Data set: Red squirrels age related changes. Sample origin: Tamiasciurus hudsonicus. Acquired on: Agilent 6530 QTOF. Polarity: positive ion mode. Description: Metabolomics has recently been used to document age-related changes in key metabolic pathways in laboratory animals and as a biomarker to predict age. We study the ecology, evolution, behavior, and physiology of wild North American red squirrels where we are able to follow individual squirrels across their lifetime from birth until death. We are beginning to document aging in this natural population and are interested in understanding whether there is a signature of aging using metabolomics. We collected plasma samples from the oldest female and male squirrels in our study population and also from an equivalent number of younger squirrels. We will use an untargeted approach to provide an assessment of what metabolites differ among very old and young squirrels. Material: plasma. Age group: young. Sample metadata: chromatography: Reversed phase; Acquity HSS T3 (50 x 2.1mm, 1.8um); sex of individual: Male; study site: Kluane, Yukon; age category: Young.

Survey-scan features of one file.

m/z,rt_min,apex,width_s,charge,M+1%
255.134,3.62,4.8e3,6,1,15
667.197,3.63,6.2e3,4,1,35
129.055,3.63,4.2e3,8,-,-
111.044,3.63,3.5e3,8,1,15
217.105,3.66,1.6e4,8,-,-
195.122,3.66,4.0e3,8,-,-
133.080,3.67,5.0e3,7,-,-
243.054,3.67,4.4e3,8,1,29
399.213,3.67,4.3e3,4,1,24
143.070,3.67,4.1e3,7,-,-
159.092,3.68,1.7e4,7,1,15
413.178,3.68,1.4e4,6,1,31
179.070,3.68,8.1e3,7,-,-
146.061,3.69,1.6e4,7,-,-
132.084,3.69,9.7e3,5,-,-
147.061,3.69,8.1e3,7,-,-
431.170,3.69,4.2e3,8,1,35
145.078,3.69,3.8e3,7,-,-
170.061,3.69,2.7e3,8,-,-
130.066,3.70,7.4e3,8,-,-
144.080,3.70,6.5e3,7,-,-
131.066,3.71,3.7e3,7,-,-
382.179,3.72,8.7e3,5,1,30
312.130,3.74,2.7e3,5,-,-
312.132,3.75,3.2e3,8,-,-
384.117,3.76,2.9e3,5,-,-
97.969,3.77,3.1e3,102,-,-
304.175,3.82,7.8e3,8,1,18
272.136,3.84,4.3e3,7,-,-
142.966,3.84,2.9e3,23,-,-
197.128,3.87,4.4e3,6,-,-
59.050,3.88,4.0e3,6,-,-
205.047,3.91,3.0e3,8,-,-
188.127,3.93,6.7e3,6,-,-
158.081,4.02,9.6e3,6,-,-
180.063,4.03,7.5e3,6,-,-
272.136,4.03,5.3e3,6,-,-
83.050,4.03,5.0e3,6,-,-
132.102,4.05,4.1e3,86,-,-
118.086,4.08,5.3e3,52,-,-
371.032,4.08,3.4e3,10,1,21
371.029,4.09,3.4e3,14,-,-
159.029,4.10,1.1e4,10,-,-
627.065,4.10,8.1e3,7,1,30
194.066,4.10,8.1e3,9,1,11
251.051,4.10,6.5e3,4,-,-
242.026,4.10,4.8e3,10,2,25
626.057,4.10,4.6e3,7,-,-
194.113,4.10,2.9e3,6,1,23
306.051,4.11,1.8e4,6,2,30
183.529,4.11,1.2e4,12,2,21
611.092,4.11,6.9e3,10,1,30
343.061,4.11,6.8e3,11,1,17
325.034,4.11,6.6e3,9,1,13
449.085,4.11,5.9e3,5,2,38
597.104,4.11,5.2e3,7,1,26
340.996,4.11,4.5e3,12,-,-
595.125,4.11,4.5e3,4,1,29
339.988,4.11,2.9e3,12,-,-
141.018,4.11,4.7e3,8,-,-
382.022,4.11,4.6e3,12,1,23
194.117,4.12,2.7e3,85,-,-
214.051,4.18,7.1e3,7,-,-
192.069,4.19,6.6e3,8,1,12
181.084,4.19,5.7e3,5,-,-
60.081,4.21,3.5e3,6,-,-
187.094,4.22,1.2e4,6,-,-
165.111,4.23,2.9e3,6,-,-
236.129,4.27,1.4e4,5,1,19
142.965,4.30,3.1e3,78,-,-
288.109,4.36,7.2e3,7,1,15
175.531,4.36,4.6e3,8,2,21
220.119,4.39,2.8e3,5,-,-
189.018,4.40,2.7e3,5,-,-
244.065,4.41,7.7e3,6,-,-
211.060,4.42,4.1e3,8,-,-
182.079,4.44,3.1e3,11,-,-
157.083,4.46,1.0e4,5,-,-
135.101,4.46,3.1e3,4,-,-
146.063,4.49,4.4e3,5,-,-
210.044,4.50,4.7e3,9,-,-
226.016,4.50,3.6e3,9,-,-
175.035,4.50,3.6e3,10,-,-
267.043,4.50,2.7e3,9,-,-
225.103,4.51,8.6e3,4,-,-
183.111,4.55,2.8e3,7,-,-
298.097,4.56,8.5e3,4,-,-
223.065,4.56,7.4e3,5,-,-
245.046,4.57,1.6e4,6,-,-
198.047,4.59,3.2e3,4,-,-
111.080,4.68,6.3e3,5,-,-
248.118,4.70,7.0e3,9,-,-
129.091,4.70,4.8e3,5,-,-
169.083,4.74,3.4e3,34,1,17
166.052,4.76,2.9e3,6,-,-
155.070,4.78,1.8e4,7,1,9
136.070,4.80,2.7e3,6,-,-
185.077,4.85,3.1e3,13,-,-
337.090,4.87,4.9e3,5,1,19
153.054,4.88,6.7e3,5,-,-
242.061,4.88,2.9e3,4,-,-
175.034,4.89,3.6e3,10,-,-
210.044,4.90,5.1e3,9,-,-
226.017,4.90,3.8e3,9,1,25
267.044,4.90,2.9e3,10,-,-
155.013,4.93,4.3e3,7,-,-
162.056,4.93,3.2e3,6,-,-
224.028,4.93,3.0e3,5,-,-
381.106,4.94,5.8e3,6,1,25
242.063,4.95,3.1e3,10,-,-
261.130,4.96,1.7e4,5,-,-
239.148,4.96,5.5e3,5,-,-
256.085,4.96,2.7e3,5,-,-
130.158,4.96,2.7e3,5,-,-
266.139,4.96,2.6e3,6,-,-
239.061,4.97,4.1e3,5,-,-
366.126,5.01,8.3e3,5,1,19
183.099,5.01,7.9e3,11,1,13
143.107,5.01,2.6e3,11,-,-
608.246,5.01,5.0e3,8,1,39
138.055,5.01,3.7e3,5,-,-
123.044,5.06,3.5e3,6,-,-
116.029,5.08,3.1e3,100,-,-
172.977,5.12,8.7e3,101,-,-
275.140,5.15,1.2e4,5,1,21
110.009,5.15,3.3e3,79,-,-
295.129,5.18,1.2e4,6,-,-
923.013,5.21,2.7e3,391,1,16
259.087,5.26,6.1e3,5,-,-
126.976,5.26,3.9e3,94,-,-
84.960,5.30,1.0e4,77,-,-
167.014,5.31,2.7e3,26,-,-
182.994,5.41,4.0e3,2,-,-
126.985,5.41,3.6e3,14,-,-
93.055,5.46,1.0e4,6,-,-
274.084,5.46,3.7e3,6,-,-
273.075,5.46,3.4e3,5,-,-
65.047,5.46,2.6e3,6,-,-
206.059,5.47,4.6e3,6,-,-
273.078,5.47,3.2e3,5,-,-
138.063,5.48,1.8e4,6,-,-
120.054,5.50,1.6e4,6,-,-
211.102,5.56,2.6e3,7,-,-
126.982,5.63,3.5e3,16,-,-
608.248,5.66,7.4e3,5,1,30
155.073,5.66,6.0e3,5,-,-
115.080,5.67,3.9e3,5,-,-
61.012,5.68,3.0e3,5,-,-
287.165,5.70,6.7e3,6,2,33
386.211,5.71,2.9e3,5,1,33
922.010,5.73,1.1e4,1234,-,-
118.087,5.73,3.8e3,454,-,-
158.005,5.76,4.7e3,195,-,-
323.077,5.76,1.6e4,6,1,16
170.026,5.76,3.3e3,7,-,-
318.121,5.76,2.9e3,7,-,-
194.085,5.77,1.8e4,6,-,-
76.041,5.77,5.2e3,5,-,-
216.066,5.78,1.2e4,6,-,-
252.089,5.85,8.1e3,5,-,-
274.072,5.85,4.0e3,6,1,22
183.065,5.88,6.2e3,4,-,-
167.018,5.90,2.6e3,7,-,-
196.038,5.91,3.2e3,5,-,-
212.090,5.93,4.4e3,6,-,-
190.108,5.94,4.1e3,5,-,-
197.079,5.96,3.1e3,7,-,-
257.102,6.07,3.8e3,4,-,-
305.159,6.12,1.6e4,4,1,15
182.986,6.12,6.0e3,149,-,-
300.202,6.13,2.7e3,5,1,25
283.176,6.14,6.0e3,5,1,16
227.091,6.23,3.1e3,8,-,-
211.096,6.25,3.9e3,6,-,-
318.113,6.25,3.3e3,5,1,23
318.109,6.27,3.3e3,5,1,22
416.219,6.31,6.3e3,5,1,27
260.187,6.40,4.1e3,5,-,-
203.139,6.45,4.9e3,5,1,20
137.061,6.46,9.4e3,6,1,12
233.093,6.46,4.8e3,5,1,15
209.080,6.47,7.3e3,5,-,-
169.086,6.47,5.4e3,6,1,13
398.192,6.47,2.6e3,7,-,-
317.138,6.50,2.9e3,6,-,-
114.128,6.51,9.5e3,5,1,10
385.127,6.51,7.7e3,5,1,23
380.172,6.51,4.3e3,5,1,28
317.140,6.51,3.1e3,6,-,-
327.123,6.51,2.8e3,5,-,-
171.100,6.53,4.3e3,7,1,17
388.219,6.58,3.1e3,4,2,35
239.140,6.58,2.9e3,3,-,-
251.105,6.62,8.3e3,5,-,-
202.145,6.66,7.0e3,5,-,-
189.053,6.67,6.2e3,5,-,-
107.049,6.68,6.7e3,5,1,11
149.061,6.68,3.4e3,5,1,18
274.177,6.74,5.9e3,5,1,17
369.132,6.75,6.6e3,5,1,21
329.139,6.75,5.7e3,5,1,23
364.177,6.75,4.9e3,4,1,23
311.128,6.75,2.6e3,5,-,-
139.112,6.79,1.3e4,5,1,13
83.050,6.79,2.6e3,4,-,-
142.967,6.92,3.3e3,107,-,-
183.066,6.92,3.2e3,4,-,-
273.181,6.92,1.3e4,5,1,22
116.030,6.97,3.2e3,116,-,-
255.128,6.97,7.0e3,5,-,-
446.229,7.01,3.4e3,6,1,32
216.064,7.02,4.3e3,5,-,-
167.014,7.08,3.1e3,70,-,-
349.184,7.16,1.7e4,4,1,16
344.228,7.16,5.4e3,4,1,18
327.202,7.16,5.1e3,5,-,-
297.138,7.19,7.6e3,4,1,25
332.207,7.23,3.4e3,4,1,20
123.526,7.25,2.7e3,6,-,-
211.128,7.25,2.6e3,4,-,-
196.095,7.35,6.8e3,5,-,-
216.160,7.35,5.8e3,4,1,13
174.113,7.35,5.7e3,5,-,-
128.107,7.35,3.5e3,7,-,-
132.102,7.35,3.4e3,13,-,-
215.126,7.44,7.2e3,5,-,-
128.071,7.47,3.5e3,5,-,-
211.130,7.53,2.8e3,4,-,-
329.139,7.56,1.1e4,5,1,25
283.134,7.57,1.7e4,5,1,24
311.129,7.57,5.8e3,5,1,22
182.566,7.58,3.7e3,5,-,-
206.082,7.58,3.5e3,5,-,-
215.126,7.60,3.5e3,9,1,19
249.111,7.66,4.2e3,5,-,-
167.064,7.68,3.3e3,6,-,-
377.146,7.75,6.9e3,5,1,21
146.063,7.81,5.0e3,6,-,-
147.058,7.82,1.8e4,5,1,12
146.061,7.82,4.9e3,4,-,-
126.978,7.84,4.4e3,136,-,-
210.110,7.88,9.5e3,5,1,15
170.118,7.88,7.6e3,5,-,-
188.129,7.88,4.1e3,4,-,-
208.098,7.89,9.0e3,5,-,-
230.080,7.89,8.0e3,5,-,-
239.090,7.91,6.0e3,5,1,16
187.097,7.91,2.9e3,5,-,-
227.091,7.92,7.6e3,5,-,-
241.104,7.92,4.9e3,11,-,-
500.271,7.96,6.5e3,5,1,24
314.122,8.01,3.3e3,6,1,20
319.078,8.02,1.0e4,5,-,-
239.091,8.05,3.7e3,5,-,-
393.209,8.07,1.7e4,4,1,19
388.253,8.07,6.2e3,4,1,22
371.226,8.07,5.2e3,3,1,23
128.106,8.07,3.8e3,10,-,-
194.115,8.11,5.1e3,10,-,-
226.141,8.11,3.5e3,8,-,-
247.108,8.12,1.2e4,6,1,16
269.091,8.12,6.3e3,5,1,18
172.133,8.12,4.3e3,9,-,-
195.112,8.16,3.0e3,6,1,17
158.999,8.21,4.0e3,163,-,-
158.042,8.32,2.6e3,6,-,-
185.114,8.36,4.0e3,6,-,-
266.138,8.36,3.2e3,4,-,-
344.207,8.38,4.7e3,4,1,20
226.106,8.41,4.1e3,8,-,-
204.123,8.43,5.2e3,5,-,-
197.079,8.47,1.3e4,5,-,-
157.086,8.47,5.7e3,5,-,-
142.965,8.53,3.2e3,43,-,-
176.071,8.60,5.7e3,5,-,-
182.565,8.64,1.8e4,9,1,7
412.210,8.64,8.2e3,7,1,23
434.192,8.64,5.0e3,4,1,24
447.075,8.65,3.6e3,7,-,-
675.280,8.66,3.4e3,5,1,43
367.131,8.66,2.6e3,4,-,-
299.165,8.67,1.2e4,6,1,22
385.106,8.67,8.3e3,5,1,25
301.145,8.67,7.6e3,6,-,-
347.150,8.67,7.3e3,5,1,23
297.148,8.67,7.1e3,5,1,19
885.336,8.67,6.6e3,4,2,104
271.082,8.67,5.4e3,3,-,-
747.210,8.67,5.0e3,6,1,51
237.128,8.67,4.8e3,6,1,23
720.254,8.67,3.2e3,5,2,71
255.124,8.67,2.8e3,4,-,-
473.115,8.67,2.8e3,9,-,-
386.636,8.68,7.8e3,7,2,63
203.079,8.68,5.2e3,9,-,-
737.254,8.68,5.0e3,6,1,44
221.132,8.68,4.4e3,6,-,-
431.103,8.69,4.7e3,11,1,30
183.068,8.70,4.6e3,9,-,-
234.079,8.71,9.4e3,9,2,28
431.106,8.71,4.7e3,5,-,-
213.565,8.71,4.0e3,8,-,-
483.123,8.71,3.3e3,8,-,-
741.244,8.71,2.8e3,7,2,82
212.089,8.72,9.0e3,6,-,-
427.091,8.72,8.1e3,9,-,-
773.233,8.72,4.6e3,7,-,-
429.092,8.72,3.1e3,10,-,-
181.085,8.73,2.8e3,11,-,-
269.139,8.74,5.7e3,5,1,17
213.109,8.74,3.5e3,6,-,-
211.096,8.75,6.0e3,5,-,-
228.064,8.77,7.8e3,5,-,-
131.050,8.78,5.9e3,5,1,13
206.082,8.78,5.7e3,5,-,-
313.110,8.81,3.8e3,5,1,26
335.090,8.82,3.7e3,6,1,18
256.191,8.83,6.8e3,5,1,15
116.029,8.84,3.1e3,301,-,-
437.236,8.87,1.5e4,4,1,23
432.282,8.87,6.5e3,4,1,22
415.255,8.88,4.6e3,4,1,24
238.108,8.92,5.8e3,5,-,-
260.091,8.92,4.3e3,5,-,-
241.106,8.93,3.3e3,9,1,15
205.567,9.07,2.9e3,6,-,-
433.119,9.08,2.8e3,5,1,29
285.149,9.08,1.9e4,5,1,21
719.305,9.08,9.7e3,4,1,45
241.157,9.08,8.1e3,5,1,21
235.088,9.08,6.8e3,5,2,33
349.164,9.08,4.3e3,4,-,-
183.098,9.08,3.4e3,6,-,-
184.994,9.23,2.8e3,18,-,-
237.111,9.28,2.9e3,9,-,-
193.084,9.41,2.6e3,7,-,-
212.096,9.44,3.8e3,5,1,18
212.093,9.45,3.9e3,5,-,-
311.083,9.46,3.0e3,3,1,15
184.996,9.54,2.7e3,8,-,-
481.263,9.58,1.3e4,4,1,22
476.307,9.58,5.3e3,4,1,28
459.281,9.58,4.3e3,4,1,22
181.084,9.60,3.4e3,9,-,-
237.112,9.62,3.6e3,6,-,-
184.992,9.63,3.1e3,3,-,-
184.995,9.69,2.7e3,4,-,-
244.191,9.73,9.2e3,4,1,15
254.079,9.78,5.2e3,4,-,-
232.097,9.78,8.2e3,5,1,12
335.184,9.88,2.8e3,5,-,-
195.101,9.93,4.1e3,6,1,14
149.003,10.03,2.9e3,103,-,-
184.995,10.04,2.8e3,21,-,-
199.129,10.08,6.4e3,3,-,-
564.312,10.13,3.5e3,5,1,30
267.122,10.14,5.5e3,4,1,18
525.289,10.22,1.0e4,4,1,31
208.131,10.22,4.4e3,4,-,-
520.334,10.22,3.9e3,4,1,33
503.307,10.22,3.1e3,5,1,34
89.060,10.23,3.3e3,5,-,-
163.133,10.24,1.8e4,5,1,9
107.071,10.24,5.0e3,6,-,-
224.127,10.27,2.7e3,9,-,-
197.082,10.28,4.1e3,4,-,-
220.137,10.29,6.1e3,5,-,-
195.100,10.32,7.7e3,5,1,12
207.159,10.39,5.2e3,5,-,-
191.061,10.50,3.7e3,6,-,-
229.142,10.54,1.4e4,5,1,12
207.158,10.54,4.3e3,5,-,-
184.992,10.55,3.3e3,5,-,-
285.137,10.57,2.9e3,3,-,-
190.086,10.61,3.6e3,5,-,-
227.126,10.65,5.2e3,7,1,16
184.989,10.65,3.2e3,5,-,-
260.024,10.69,3.6e3,5,-,-
497.142,10.71,4.8e3,5,1,24
299.130,10.71,4.3e3,5,1,20
184.997,10.74,3.1e3,5,-,-
186.149,10.76,3.4e3,6,-,-
569.315,10.79,6.1e3,4,1,31
564.360,10.79,3.0e3,4,1,39
547.334,10.79,2.6e3,4,1,27
233.079,10.81,5.4e3,5,1,16
179.105,10.83,6.0e3,5,1,14
285.096,10.84,1.1e4,5,-,-
171.149,10.84,4.3e3,5,-,-
83.050,10.84,2.7e3,5,-,-
392.704,10.84,1.4e4,5,2,49
337.127,10.87,8.3e3,5,1,18
315.144,10.87,6.7e3,5,-,-
247.095,10.89,5.7e3,5,1,16
449.143,10.94,4.5e3,6,1,28
185.117,10.96,6.4e3,6,1,16
189.112,10.96,5.0e3,4,1,14
206.139,10.96,3.1e3,6,-,-
897.954,10.97,3.6e3,5,2,106
125.096,10.97,3.4e3,5,-,-
